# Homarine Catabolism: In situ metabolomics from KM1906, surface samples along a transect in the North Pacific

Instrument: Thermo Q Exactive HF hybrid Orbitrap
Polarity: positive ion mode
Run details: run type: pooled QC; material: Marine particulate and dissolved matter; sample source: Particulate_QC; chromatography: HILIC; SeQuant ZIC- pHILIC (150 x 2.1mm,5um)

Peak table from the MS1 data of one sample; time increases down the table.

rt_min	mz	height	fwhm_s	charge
8.68	226.108	6.2e4	31	-
8.68	141.066	3.7e4	13	-
8.68	85.029	3.3e4	12	-
8.69	277.090	7.9e4	12	-
8.69	127.140	6.6e4	28	-
8.69	150.027	6.0e4	87	-
8.69	257.153	5.7e4	12	-
8.69	126.055	4.0e4	29	-
8.69	140.107	3.3e4	9	-
8.69	84.056	2.6e4	11	-
8.71	251.991	1.4e5	91	-
8.71	100.113	1.1e5	60	-
8.71	98.091	9.7e4	10	-
8.71	804.962	6.9e4	21	-
8.71	218.114	6.9e4	22	-
8.71	181.127	6.5e4	24	-
8.71	348.170	6.2e4	11	-
8.71	219.134	4.2e4	16	-
8.71	171.138	4.1e4	9	-
8.71	167.107	3.4e4	8	-
8.71	91.051	3.3e4	12	-
8.72	209.043	9.9e4	16	-
8.72	156.102	7.0e4	27	-
8.72	199.181	4.8e4	21	-
8.72	142.035	4.7e4	37	-
8.72	106.052	4.3e4	13	-
8.72	536.165	4.1e4	8	-
8.72	284.295	3.6e4	18	-
8.72	479.188	3.4e4	6	-
8.72	110.072	3.4e4	17	-
8.72	66.035	2.3e4	5	-
8.74	272.134	5.5e4	16	-
8.74	318.939	5.4e4	22	-
8.74	198.185	4.9e4	12	-
8.74	182.165	4.7e4	14	-
8.74	116.985	3.8e4	35	-
8.74	131.090	3.4e4	8	-
8.74	396.916	3.3e4	9	-
8.74	230.175	3.3e4	19	-
8.74	102.055	3.2e4	7	-
